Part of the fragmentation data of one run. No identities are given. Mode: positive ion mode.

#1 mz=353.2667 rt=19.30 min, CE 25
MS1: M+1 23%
99.909 42
102.096 44
103.132 59
170.055 45
223.084 42
353.267 100

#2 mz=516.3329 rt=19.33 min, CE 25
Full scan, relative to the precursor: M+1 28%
75.817 17
81.618 18
83.278 17
97.483 26
102.128 100
124.512 18
210.083 17
215.521 16
243.718 15
337.896 14

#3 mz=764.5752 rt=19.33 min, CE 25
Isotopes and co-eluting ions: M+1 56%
102.128 100

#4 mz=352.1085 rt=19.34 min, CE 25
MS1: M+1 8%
102.128 100
276.294 4
338.074 4

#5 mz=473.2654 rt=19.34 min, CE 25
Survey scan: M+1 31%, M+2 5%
93.045 86
98.097 95
113.958 98
251.297 97
378.836 100

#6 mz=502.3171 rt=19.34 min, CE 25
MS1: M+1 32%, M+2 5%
88.113 100
97.482 32
102.447 9
104.826 9
154.321 10
163.365 10
204.211 9
224.167 9
396.642 10

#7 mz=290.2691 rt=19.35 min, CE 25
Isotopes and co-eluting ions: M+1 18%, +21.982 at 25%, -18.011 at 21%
242.249 12
290.268 100

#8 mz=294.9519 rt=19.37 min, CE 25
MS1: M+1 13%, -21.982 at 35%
114.039 28
277.215 54
294.952 100

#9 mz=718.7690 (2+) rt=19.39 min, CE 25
79.919 19
79.975 7
97.478 9
97.485 20
310.311 25
311.315 7
324.326 9
457.972 31
458.473 34
522.599 24
523.604 13
534.596 8
577.640 34
578.646 14
594.640 9
718.768 100
948.131 9
990.621 7

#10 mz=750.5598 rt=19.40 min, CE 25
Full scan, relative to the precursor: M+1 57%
88.113 100
97.482 4
274.145 3
378.545 4

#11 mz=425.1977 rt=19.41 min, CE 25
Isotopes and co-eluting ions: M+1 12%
88.113 100
97.929 25
173.917 26
204.003 24
216.877 23
234.033 25
371.009 24

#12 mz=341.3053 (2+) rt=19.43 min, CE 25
85.139 10
95.086 15
97.102 14
97.483 100
129.656 10
141.092 11
145.232 9
154.960 9
230.126 15
295.297 12
299.257 18
364.044 12
369.232 11
426.598 11
449.843 11

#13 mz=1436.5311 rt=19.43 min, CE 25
86.061 15
156.131 8
236.128 10
296.331 13
324.325 68
325.329 15
520.580 19
521.587 15
577.641 91
578.644 62
605.635 100
606.639 50
763.432 10
843.895 34
844.906 66
1391.521 11

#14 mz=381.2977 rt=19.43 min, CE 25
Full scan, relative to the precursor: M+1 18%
80.948 19
85.219 17
97.481 67
136.638 16
381.299 100

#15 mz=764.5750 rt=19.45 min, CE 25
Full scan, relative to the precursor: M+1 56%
102.128 100

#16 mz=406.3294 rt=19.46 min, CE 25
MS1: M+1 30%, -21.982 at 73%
185.888 10
273.711 12
360.324 90
381.185 13
406.328 100

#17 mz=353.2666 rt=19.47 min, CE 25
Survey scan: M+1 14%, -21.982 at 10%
82.924 49
83.584 47
103.132 61
117.286 53
353.266 100

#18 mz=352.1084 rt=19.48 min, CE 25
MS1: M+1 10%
80.680 3
82.180 3
82.976 3
89.304 3
92.572 4
97.146 3
97.483 12
102.128 100
102.623 3
107.800 4
220.394 4

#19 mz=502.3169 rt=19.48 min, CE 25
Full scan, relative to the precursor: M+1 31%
88.113 100
104.988 10
113.058 10
116.028 10
127.949 10
165.851 12

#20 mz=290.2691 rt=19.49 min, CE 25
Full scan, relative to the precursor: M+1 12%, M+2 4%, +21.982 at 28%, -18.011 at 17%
82.907 4
88.884 4
122.081 7
208.914 4
242.248 16
290.267 100

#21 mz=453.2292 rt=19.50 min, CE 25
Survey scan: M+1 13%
102.128 100

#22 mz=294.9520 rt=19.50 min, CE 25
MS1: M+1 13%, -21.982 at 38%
117.002 14
124.146 13
161.132 12
231.956 14
253.844 14
277.216 35
294.953 100

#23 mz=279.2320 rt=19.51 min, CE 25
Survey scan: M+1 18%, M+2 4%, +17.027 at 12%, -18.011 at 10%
79.055 14
81.071 33
93.071 14
95.086 37
107.086 17
109.102 18
121.102 32
123.117 21
133.100 13
135.118 18
138.907 13
147.117 13
149.024 38
173.133 13
179.087 13
243.212 19
261.221 25
279.231 100

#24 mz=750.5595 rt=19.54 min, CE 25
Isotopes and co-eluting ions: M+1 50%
88.113 100

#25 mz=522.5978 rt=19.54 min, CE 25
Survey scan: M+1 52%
76.785 3
97.483 15
98.867 5
108.706 5
108.796 5
165.630 4
168.229 4
220.171 4
391.555 4
522.597 100

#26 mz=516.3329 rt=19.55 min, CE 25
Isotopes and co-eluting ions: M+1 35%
97.484 35
102.128 100
109.874 17
456.316 20

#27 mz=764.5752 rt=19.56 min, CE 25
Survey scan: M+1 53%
102.128 100

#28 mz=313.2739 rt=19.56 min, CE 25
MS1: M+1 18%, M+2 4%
80.949 34
81.070 31
83.086 20
95.086 38
109.102 25
179.180 20
242.745 19
271.228 47
313.272 100

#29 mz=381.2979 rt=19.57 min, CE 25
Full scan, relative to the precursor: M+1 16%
83.771 13
87.837 14
97.480 21
143.973 14
154.392 19
173.873 14
244.549 14
381.299 100

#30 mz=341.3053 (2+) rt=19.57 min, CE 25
83.086 37
83.222 24
95.086 58
97.102 38
97.484 100
98.258 25
131.260 25
139.832 25
204.601 28
299.258 48
341.305 61

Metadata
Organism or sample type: Homo sapiens
Mass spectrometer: Thermo Q Exactive Orbitrap
Run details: strain: RCC4; medium: DMEM with 10% fetal bovine serum; method: positive ion mode; material: renal cancer cells; extract: methanol-chloroform lipid extraction; genotype: STBD1 knockdown (shSTBD1)
Study: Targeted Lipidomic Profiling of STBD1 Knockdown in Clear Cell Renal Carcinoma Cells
